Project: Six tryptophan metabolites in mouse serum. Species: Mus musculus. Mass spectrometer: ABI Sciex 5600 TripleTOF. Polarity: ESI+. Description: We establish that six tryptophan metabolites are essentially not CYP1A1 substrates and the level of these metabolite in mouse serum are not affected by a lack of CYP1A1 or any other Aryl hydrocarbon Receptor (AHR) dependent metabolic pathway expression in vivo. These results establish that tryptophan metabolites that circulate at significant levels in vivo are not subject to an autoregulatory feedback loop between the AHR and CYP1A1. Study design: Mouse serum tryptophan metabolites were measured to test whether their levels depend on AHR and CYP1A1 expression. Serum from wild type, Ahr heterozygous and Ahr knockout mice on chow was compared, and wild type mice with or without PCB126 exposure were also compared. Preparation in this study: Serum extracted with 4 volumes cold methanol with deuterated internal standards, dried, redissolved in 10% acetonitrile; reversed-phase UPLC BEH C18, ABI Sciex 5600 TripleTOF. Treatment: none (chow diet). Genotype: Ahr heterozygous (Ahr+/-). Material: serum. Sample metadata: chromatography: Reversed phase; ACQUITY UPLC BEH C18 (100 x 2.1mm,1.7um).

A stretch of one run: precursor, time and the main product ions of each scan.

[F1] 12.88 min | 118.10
#1 55.9349:102
#2 57.8897:59
#3 58.0652:999
#4 59.0723:145
#5 59.9307:160
#6 61.9261:72
#7 71.9268:86
#8 71.9356:17
#9 72.9375:290
#10 76.9331:174
#11 89.9393:52
#12 89.9439:19

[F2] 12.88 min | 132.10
#1 62.9297:999
#2 71.9251:129
#3 72.9354:130
#4 73.9376:98
#5 89.9388:216
#6 103.9590:271

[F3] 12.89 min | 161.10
#1 55.0168:167
#2 74.9327:124
#3 77.0391:148
#4 84.9602:155
#5 90.0425:107
#6 98.9607:224
#7 105.0677:230
#8 117.0707:182
#9 119.0887:399
#10 133.0632:885
#11 133.1006:65
#12 161.1022:999

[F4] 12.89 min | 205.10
#1 79.0548:657
#2 91.0532:529
#3 115.0490:792
#4 117.0715:999
#5 118.0648:401
#6 121.0226:203
#7 123.0865:410
#8 130.9201:845
#9 131.0824:211
#10 143.0163:883
#11 145.1027:222
#12 149.0240:338
#13 159.1106:466
#14 160.9856:937

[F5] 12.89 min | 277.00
#1 95.0804:212
#2 95.0875:318
#3 115.0535:466
#4 121.1002:956
#5 131.0833:622
#6 143.0847:130
#7 179.9423:291
#8 191.1068:450
#9 213.1672:317
#10 231.1789:165
#11 235.1383:999
#12 259.1437:524
#13 259.1517:874

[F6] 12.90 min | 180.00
#1 79.0517:999

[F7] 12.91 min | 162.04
#1 57.9333:128
#2 70.0642:169
#3 70.0734:113
#4 73.0282:999
#5 84.9460:31
#6 116.0685:788
#7 144.0672:61
#8 146.0955:183

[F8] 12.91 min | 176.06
#1 57.9338:999

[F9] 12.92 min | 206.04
#1 206.0982:999

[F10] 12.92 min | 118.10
#1 55.9339:60
#2 58.0653:999
#3 58.9424:161
#4 59.0729:324
#5 59.9304:112
#6 61.9274:108
#7 71.9292:69
#8 72.9380:355
#9 76.9341:203
#10 89.9415:114
#11 100.9549:25
#12 116.0528:40

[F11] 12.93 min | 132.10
#1 61.9269:81
#2 62.9295:999
#3 63.9293:110
#4 72.9299:117
#5 72.9411:645
#6 90.9026:393
#7 90.9402:393
#8 102.9510:209
#9 113.9591:330

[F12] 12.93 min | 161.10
#1 72.9424:190
#2 77.0373:195
#3 91.0504:239
#4 103.0523:169
#5 105.0718:314
#6 117.0708:181
#7 118.0427:60
#8 118.0680:121
#9 128.0659:252
#10 131.0518:64
#11 133.0613:641
#12 146.0898:403
#13 161.1014:999

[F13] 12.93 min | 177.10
#1 65.0387:293
#2 77.0441:104
#3 79.0537:176
#4 91.0536:207
#5 94.8971:275
#6 107.0915:82
#7 121.0258:43
#8 121.0630:43
#9 135.9275:999
#10 149.0262:627
#11 159.0760:50
#12 159.1214:100

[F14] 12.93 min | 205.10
#1 77.0398:383
#2 91.0534:104
#3 121.0995:480
#4 123.0780:787
#5 149.0201:999
#6 159.1178:275

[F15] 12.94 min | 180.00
#1 73.0291:410
#2 107.0543:497
#3 108.0776:999

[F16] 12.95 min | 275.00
#1 55.0515:498
#2 79.0566:383
#3 91.0493:274
#4 97.1020:189
#5 125.0977:536
#6 135.0785:334
#7 149.0581:234
#8 159.1098:363
#9 161.1299:365
#10 173.1346:757
#11 191.1000:265
#12 204.9993:549
#13 215.8601:423
#14 229.1724:435
#15 248.1713:906
#16 257.1145:692
#17 257.1563:999
#18 257.1795:922

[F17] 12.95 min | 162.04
#1 57.9321:128
#2 70.0645:273
#3 73.0295:999
#4 79.0511:100
#5 105.0715:86
#6 116.0713:639
#7 118.0704:30
#8 146.0902:237

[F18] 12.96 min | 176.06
#1 65.0367:840
#2 92.0576:999
#3 92.9026:753
#4 93.9005:505

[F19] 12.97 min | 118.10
#1 55.9338:102
#2 57.8881:28
#3 58.0645:999
#4 59.0729:293
#5 59.9311:119
#6 61.9264:109
#7 71.9292:111
#8 72.9361:234
#9 76.9332:211
#10 89.9376:163

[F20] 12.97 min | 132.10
#1 61.9244:30
#2 62.9283:999
#3 72.9379:65
#4 73.9380:228
#5 89.9402:108
#6 90.9053:72
#7 90.9378:54
#8 103.9537:405
#9 103.9629:77

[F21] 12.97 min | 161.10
#1 55.9331:38
#2 56.9346:152
#3 59.9302:39
#4 73.9298:217
#5 91.0550:193
#6 92.0616:97
#7 115.0535:460
#8 133.0647:524
#9 133.1016:233
#10 146.0823:61
#11 161.0987:999

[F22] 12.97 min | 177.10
#1 59.0513:99
#2 59.9325:100
#3 65.0400:328
#4 77.0435:75
#5 91.0575:286
#6 93.0741:41
#7 94.9007:357
#8 114.9674:92
#9 115.0578:184
#10 119.0872:187
#11 121.0282:189
#12 135.1122:199
#13 135.9273:889
#14 149.0224:999
#15 149.0936:366
#16 159.0815:54

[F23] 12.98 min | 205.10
#1 77.0379:487
#2 107.0478:766
#3 123.0796:205
#4 144.0945:999
#5 188.0723:507
#6 189.1055:509

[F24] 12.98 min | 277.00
#1 57.0710:397
#2 81.0708:591
#3 95.0819:512
#4 119.0856:287
#5 121.1020:145
#6 131.0835:301
#7 147.1138:637
#8 149.0970:160
#9 231.1118:399
#10 231.2090:999
#11 259.1573:846

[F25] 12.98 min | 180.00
#1 93.9743:877
#2 108.0813:940
#3 122.1036:999
#4 139.0039:533

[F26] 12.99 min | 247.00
#1 77.9331:186
#2 91.0509:327
#3 117.0724:57
#4 119.0918:115
#5 124.0901:235
#6 131.0810:60
#7 149.0600:129
#8 151.0450:130
#9 187.1429:144
#10 187.1487:325
#11 201.1647:449
#12 211.1507:307
#13 218.8937:312
#14 219.1653:156
#15 229.1368:999
#16 229.1497:200
#17 229.1942:240

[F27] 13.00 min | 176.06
#1 176.1172:999

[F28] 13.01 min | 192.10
#1 94.0749:623
#2 126.9724:483
#3 136.1164:999
#4 164.1180:823

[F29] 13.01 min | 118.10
#1 55.9353:112
#2 56.0499:19
#3 57.8919:19
#4 58.0656:999
#5 59.0737:334
#6 59.9313:39
#7 61.9270:64
#8 67.9353:31
#9 71.9264:85
#10 72.9386:190
#11 76.9332:126
#12 89.9399:145

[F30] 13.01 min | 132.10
#1 61.9264:317
#2 62.9274:999
#3 62.9346:370
#4 71.9288:282
#5 72.9369:455
#6 73.9335:115
#7 87.9520:250
#8 90.9032:318
#9 90.9288:254
#10 103.9562:479

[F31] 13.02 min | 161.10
#1 58.9395:529
#2 72.9364:314
#3 89.0435:347
#4 91.0547:175
#5 105.0725:282
#6 133.0632:795
#7 133.1004:954
#8 146.0949:999

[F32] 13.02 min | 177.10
#1 55.9347:158
#2 65.0422:128
#3 67.0536:130
#4 77.0410:186
#5 79.0529:329
#6 90.8985:151
#7 91.0554:770
#8 94.8965:469
#9 107.0842:410
#10 117.0723:172
#11 121.0195:175
#12 128.0634:180
#13 135.9196:185
#14 135.9271:999
#15 135.9346:185
#16 149.0252:781
#17 159.0786:334
#18 159.1135:600

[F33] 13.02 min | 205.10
#1 79.0568:104
#2 91.0592:892
#3 116.0604:126
#4 123.0776:259
#5 123.0874:389
#6 128.0645:794
#7 146.0642:283
#8 149.0270:999
#9 163.1114:299
#10 187.0724:320

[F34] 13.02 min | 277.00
#1 79.0549:163
#2 95.0887:179
#3 111.0012:96
#4 117.0685:495
#5 119.0878:999
#6 126.0238:822
#7 129.0742:416
#8 131.0825:105
#9 133.0999:211
#10 143.0865:110
#11 157.1050:459
#12 161.1308:581
#13 171.1446:718
#14 173.1355:361
#15 175.1062:727
#16 199.0288:258
#17 219.1763:407
#18 231.1285:557

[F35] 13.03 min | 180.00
#1 73.0278:366
#2 77.0416:376
#3 136.0868:999

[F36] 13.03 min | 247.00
#1 55.0572:98
#2 91.0534:126
#3 105.0729:45
#4 121.0646:145
#5 124.0843:343
#6 125.0917:148
#7 143.0831:158
#8 171.1003:173
#9 187.1429:60
#10 197.0830:62
#11 201.1723:811
#12 229.1411:999

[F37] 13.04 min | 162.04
#1 58.9394:43
#2 70.0627:166
#3 72.0455:72
#4 73.0286:999
#5 80.9994:51
#6 116.0724:699

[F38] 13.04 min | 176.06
#1 158.0663:999

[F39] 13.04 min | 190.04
#1 148.9038:999

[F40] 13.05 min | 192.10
#1 56.9601:649
#2 133.0615:496
#3 135.1136:999

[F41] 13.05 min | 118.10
#1 57.9328:70
#2 58.0643:999
#3 59.0727:281
#4 59.9296:84
#5 61.9270:60
#6 71.9278:104
#7 72.0826:13
#8 72.9376:118
#9 76.9319:157
#10 89.9400:15

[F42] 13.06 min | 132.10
#1 62.9282:999
#2 72.9370:63
#3 103.9558:50

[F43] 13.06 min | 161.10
#1 74.9344:143
#2 91.0561:354
#3 105.0749:169
#4 115.0535:177
#5 128.0614:373
#6 133.0629:999
#7 133.0988:666
#8 146.0804:598
#9 161.0984:837

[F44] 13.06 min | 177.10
#1 59.9318:136
#2 65.0366:457
#3 81.0712:32
#4 91.0525:501
#5 94.8987:447
#6 100.9540:35
#7 119.0877:268
#8 121.0264:193
#9 121.1036:96
#10 135.0833:41
#11 135.9280:368
#12 149.0225:999
#13 149.1347:128
#14 159.0825:133

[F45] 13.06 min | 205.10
#1 95.0845:351
#2 107.0841:372
#3 115.0483:289
#4 121.1010:396
#5 131.0477:206
#6 133.0607:415
#7 149.0233:999

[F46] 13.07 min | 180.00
#1 79.0538:999
#2 94.9744:487
#3 96.8968:246
#4 139.0028:883

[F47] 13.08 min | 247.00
#1 107.0848:245
#2 110.9780:166
#3 124.0876:484
#4 125.0976:177
#5 128.0641:357
#6 135.0841:826
#7 145.0984:999
#8 149.0976:193
#9 159.1136:946
#10 171.1023:413
#11 189.1633:217
#12 201.1666:504
#13 211.1493:344
#14 217.0874:349
#15 227.0840:595
#16 227.0904:238
#17 229.1745:120
#18 236.0863:243

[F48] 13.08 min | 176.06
#1 65.0407:238
#2 73.0277:84
#3 120.0958:323
#4 134.9300:457
#5 146.0936:357
#6 161.1299:999

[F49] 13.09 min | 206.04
#1 100.9534:999

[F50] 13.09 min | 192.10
#1 57.9348:483
#2 73.0283:542
#3 77.0391:836
#4 91.0526:606
#5 110.0722:999
#6 136.1214:741

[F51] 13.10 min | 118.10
#1 55.9356:117
#2 57.9333:61
#3 58.0648:999
#4 59.0743:245
#5 59.9304:265
#6 61.9268:117
#7 71.9267:110
#8 72.9357:175
#9 72.9427:34
#10 76.9342:197
#11 89.9331:25
#12 89.9405:76
#13 100.9556:13

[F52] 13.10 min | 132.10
#1 61.9283:367
#2 62.9284:999
#3 63.9253:30
#4 72.9343:255
#5 73.9413:32
#6 103.9544:209

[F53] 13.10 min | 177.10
#1 55.0566:321
#2 67.0553:189
#3 81.0713:156
#4 91.0539:742
#5 93.0727:167
#6 94.8978:741
#7 98.9727:172
#8 115.0491:309
#9 117.0692:437
#10 119.0826:440
#11 121.1023:190
#12 135.1162:67
#13 135.9251:847
#14 148.9874:141
#15 149.0226:999
#16 159.0804:145
#17 159.1187:73

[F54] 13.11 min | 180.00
#1 73.0265:547
#2 108.0793:999

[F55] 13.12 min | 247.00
#1 55.0556:83
#2 107.0846:87
#3 119.0840:306
#4 124.0859:313
#5 145.1037:338
#6 158.9772:283
#7 165.0942:217
#8 171.1096:220
#9 179.0876:301
#10 229.0271:255
#11 229.1344:425
#12 229.1448:999
#13 229.1799:170

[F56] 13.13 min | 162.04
#1 58.9456:28
#2 70.0621:184
#3 73.0277:999
#4 88.0785:69
#5 98.9623:49
#6 116.0725:302
#7 132.0776:196
#8 146.1020:295

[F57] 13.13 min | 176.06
#1 57.9344:999
#2 146.0960:529

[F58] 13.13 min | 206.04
#1 123.0765:999

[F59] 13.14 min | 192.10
#1 122.1083:999

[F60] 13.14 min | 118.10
#1 55.9334:126
#2 57.9343:38
#3 58.0656:999
#4 59.0737:332
#5 59.9305:249
#6 61.9289:39
#7 71.9300:198
#8 72.9374:156
#9 76.9312:140
#10 76.9401:44
#11 89.9395:63

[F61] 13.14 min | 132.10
#1 61.9286:318
#2 62.9289:999
#3 72.9307:246
#4 73.9329:149
#5 88.9377:54
#6 103.9533:414

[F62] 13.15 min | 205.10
#1 91.0522:999
#2 123.0757:645
#3 128.0620:395
#4 141.0668:553
#5 149.0155:426
#6 149.1306:284
#7 159.1224:147

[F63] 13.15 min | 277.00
#1 55.0530:82
#2 67.0568:361
#3 91.0574:999
#4 109.0602:115
#5 172.1037:289
#6 235.1636:845
#7 259.1850:532

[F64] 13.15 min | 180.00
#1 67.0539:139
#2 122.1033:564
#3 138.0983:999

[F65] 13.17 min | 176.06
#1 93.8972:956
#2 160.1072:999

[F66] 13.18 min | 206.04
#1 73.0272:999

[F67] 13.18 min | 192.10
#1 147.0687:999

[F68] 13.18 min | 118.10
#1 58.0645:999
#2 59.0736:348
#3 59.9300:162
#4 61.9256:82
#5 71.9331:139
#6 72.9357:116
#7 76.9326:145
#8 89.9403:99
#9 98.9609:44
#10 99.9478:45

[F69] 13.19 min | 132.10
#1 62.9273:999
#2 73.9344:183
#3 90.9360:203
#4 103.9533:289

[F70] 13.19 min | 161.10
#1 65.0396:197
#2 77.0376:214
#3 93.0681:59
#4 105.0716:438
#5 119.0837:999
#6 119.9616:134
#7 133.0641:704
#8 133.1012:528
#9 133.1108:141
#10 146.0843:148

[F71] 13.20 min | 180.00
#1 80.0571:430
#2 96.0846:314
#3 108.0844:999
#4 134.1020:185

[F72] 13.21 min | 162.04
#1 58.9372:57
#2 70.0659:247
#3 72.0467:31
#4 73.0284:999
#5 98.9608:73
#6 99.9687:74
#7 116.0720:951
#8 144.0643:399

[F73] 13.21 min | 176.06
#1 160.1094:999

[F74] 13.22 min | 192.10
#1 93.0706:963
#2 105.0657:767
#3 110.0677:785
#4 146.1087:603
#5 177.9118:999
